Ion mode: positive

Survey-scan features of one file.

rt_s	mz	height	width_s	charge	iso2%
1034	409.352	5.8e1	3	-	-
1034	719.518	3.8e1	6	-	-
1035	557.454	1.3e2	8	-	-
1035	456.443	5.9e1	4	-	-
1035	789.607	5.1e1	9	-	-
1035	215.124	4.7e1	14	-	-
1035	349.286	4.4e1	13	-	-
1035	459.344	1.1e2	22	-	-
1035	501.406	1.1e2	8	-	-
1035	704.667	1.1e2	4	-	-
1035	407.329	1.0e2	14	-	-
1035	651.640	9.7e1	26	-	-
1035	472.375	6.7e1	8	-	-
1035	403.295	6.3e1	14	-	-
1035	577.382	6.1e1	6	-	-
1035	674.505	4.9e1	4	-	-
1036	543.441	1.3e2	13	-	-
1036	391.280	1.2e2	3	-	-
1036	690.660	1.2e2	9	-	-
1036	473.366	1.2e2	9	-	-
1036	569.566	9.6e1	18	-	-
1036	393.312	9.6e1	34	-	-
1036	497.471	9.3e1	5	-	-
1036	724.641	8.0e1	4	-	-
1036	595.583	1.4e2	4	-	-
1036	699.205	1.3e2	9	-	-
1036	439.386	1.2e2	37	-	-
1036	726.622	9.8e1	8	-	-
1036	460.373	8.6e1	7	-	-
1036	688.178	7.9e1	9	-	-
1036	689.649	7.8e1	4	-	-
1036	427.389	5.5e1	9	-	-
1037	533.464	1.4e2	5	-	-
1037	652.641	1.3e2	5	-	-
1037	335.277	1.2e2	13	-	-
1037	499.393	1.1e2	11	-	-
1037	273.166	1.1e2	15	-	-
1037	655.554	1.0e2	4	-	-
1037	429.306	9.2e1	5	-	-
1037	624.536	9.1e1	3	-	-
1037	659.502	8.7e1	4	-	-
1037	527.524	8.1e1	26	-	-
1037	428.413	5.5e1	5	-	-
1037	598.616	5.3e1	4	-	-
1037	526.527	1.4e2	3	-	-
1037	700.202	9.8e1	11	1	-
1037	474.389	8.4e1	14	-	-
1037	471.361	6.4e1	10	-	-
1037	382.332	6.1e1	5	-	-
1037	575.405	6.0e1	4	-	-
1037	398.365	4.7e1	4	-	-
1037	607.283	4.0e1	4	-	-
1038	487.372	1.4e2	35	-	-
1038	685.580	1.3e2	9	-	-
1038	515.421	1.0e2	4	-	-
1038	443.321	8.6e1	4	-	-
1038	489.320	8.3e1	3	-	-
1038	747.551	7.2e1	4	-	-
1038	730.691	6.8e1	14	-	-
1038	661.475	6.3e1	3	-	-
1038	406.329	6.2e1	10	-	-
1038	749.520	6.1e1	5	-	-
1038	103.959	4.5e1	6	-	-
1038	553.533	1.5e2	14	-	-
1038	678.658	1.5e2	12	-	-
1038	450.395	1.3e2	35	-	-
1038	503.418	1.3e2	16	-	-
1038	479.419	1.2e2	10	-	-
1038	461.372	1.2e2	18	-	-
1038	473.361	1.2e2	16	-	-
1038	489.403	1.1e2	7	-	-
1038	501.398	9.2e1	10	-	-
1038	423.350	8.3e1	6	-	-
1038	716.676	6.8e1	2	-	-
1038	358.263	4.1e1	5	-	-
1039	581.570	1.4e2	15	-	-
1039	589.529	1.4e2	10	-	-
1039	617.560	1.3e2	18	-	-
1039	543.431	1.3e2	7	-	-
1039	599.499	1.2e2	3	-	-
1039	643.567	1.1e2	5	-	-
1039	704.673	1.0e2	9	-	-
1039	405.312	9.4e1	21	-	-
1039	661.625	8.7e1	4	-	-
1039	399.308	7.8e1	6	-	-
1039	751.498	6.3e1	8	-	-
1039	675.506	6.1e1	5	-	-
1039	381.317	6.0e1	14	-	-
1039	705.501	6.0e1	3	-	-
1039	402.290	5.8e1	11	-	-
1039	528.546	4.6e1	9	-	-
1039	746.727	4.5e1	10	-	-
1039	540.436	9.3e1	5	-	-
1039	569.451	8.2e1	5	-	-
1039	673.620	7.9e1	5	-	-
1039	513.510	6.2e1	18	-	-
1039	392.306	5.1e1	10	-	-
1039	352.306	4.5e1	4	-	-
1040	623.610	1.4e2	29	-	-
1040	366.312	1.2e2	13	-	-
1040	338.335	8.6e1	3	-	-
1040	706.689	8.3e1	5	-	-
1040	763.505	7.4e1	5	-	-
1040	948.691	6.2e1	6	1	-
1040	953.655	6.0e1	4	-	-
1040	561.501	1.5e2	9	-	-
1040	904.676	1.3e2	4	-	-
1040	449.377	1.0e2	19	-	-
1040	395.331	8.7e1	25	-	-
1041	724.618	8.2e1	4	-	-
1041	689.523	8.0e1	4	-	-
1041	667.565	7.7e1	3	-	-
1041	368.304	5.5e1	6	-	-
1041	149.024	3.9e1	4	-	-
1041	509.470	1.4e2	7	-	-
1041	672.623	1.3e2	8	-	-
1041	682.607	1.1e2	4	-	-
1041	527.427	1.1e2	6	-	-
1041	746.556	1.0e2	10	-	-
1041	555.550	9.2e1	16	-	-
1041	423.344	8.9e1	9	-	-
1041	665.644	8.3e1	3	-	-
1041	514.419	8.1e1	8	-	-
1041	612.162	6.2e1	6	-	-
1041	689.657	6.1e1	7	-	-
1041	514.521	5.6e1	3	-	-
1041	412.378	5.5e1	4	-	-
1041	919.688	5.4e1	4	-	-
1041	999.261	4.8e1	4	-	-
1042	631.566	1.3e2	4	-	-
1042	473.367	1.1e2	4	-	-
1042	436.384	8.9e1	5	-	-
1042	470.456	8.4e1	23	-	-
1042	718.693	8.0e1	8	-	-
1042	433.341	6.4e1	5	-	-
1042	833.222	5.9e1	18	-	-
1042	511.394	5.9e1	3	-	-
1042	382.320	5.1e1	4	-	-
1042	291.253	5.1e1	11	-	-
1042	428.404	4.6e1	4	-	-
1042	430.319	4.5e1	11	-	-
1042	599.505	1.3e2	9	-	-
1042	598.512	1.2e2	3	-	-
1042	666.661	1.0e2	10	-	-
1042	541.434	9.6e1	9	-	-
1042	408.354	9.4e1	7	-	-
1042	861.659	8.7e1	9	-	-
1042	584.603	8.4e1	13	-	-
1042	909.638	8.1e1	7	-	-
1042	905.681	7.9e1	5	-	-
1042	711.598	7.8e1	3	-	-
1042	754.647	7.6e1	7	-	-
1042	790.574	6.7e1	5	-	-
1042	367.315	4.7e1	4	-	-
1043	626.546	1.5e2	8	-	-
1043	439.392	1.1e2	7	-	-
1043	703.534	1.0e2	5	-	-
1043	680.674	9.4e1	9	-	-
1043	453.406	9.3e1	8	-	-
1043	541.541	7.6e1	27	-	-
1043	500.408	7.6e1	9	-	-
1043	791.586	5.5e1	4	-	-
1043	418.326	4.4e1	7	-	-
1043	647.606	1.3e2	11	-	-
1043	511.496	9.8e1	3	-	-
1043	497.471	9.7e1	5	-	-
1043	555.433	7.3e1	6	-	-
1043	744.708	5.1e1	7	-	-
1043	444.347	4.9e1	4	-	-
1044	629.542	1.1e2	4	-	-
1044	726.632	9.6e1	3	-	-
1044	681.573	7.5e1	7	-	-
1044	428.413	5.5e1	6	-	-
1044	215.131	4.3e1	6	-	-
1044	575.497	1.5e2	4	-	-
1044	690.663	1.3e2	23	1	-
1044	730.680	7.7e1	7	-	-
1044	431.319	7.1e1	6	-	-
1044	433.334	6.0e1	4	-	-
1044	398.351	4.7e1	5	-	-
1044	896.727	4.5e1	8	-	-
1045	612.527	1.5e2	3	-	-
1045	777.555	1.5e2	4	-	-
1045	517.418	1.3e2	4	-	-
1045	668.580	1.2e2	5	-	-
1045	712.613	1.1e2	5	-	-
1045	515.420	1.0e2	8	-	-
1045	611.618	9.1e1	12	-	-
1045	555.558	8.2e1	6	-	-
1045	448.388	7.7e1	5	-	-
1045	663.447	7.5e1	4	-	-
1045	409.347	7.3e1	11	-	-
1045	834.221	6.3e1	21	-	-
1045	354.282	5.2e1	4	-	-
1045	531.438	1.5e2	7	-	-
1045	633.587	1.5e2	35	-	-
1045	777.540	1.4e2	4	-	-
1045	489.402	1.0e2	6	-	-
1045	497.461	1.0e2	6	-	-
1045	786.619	8.3e1	8	-	-
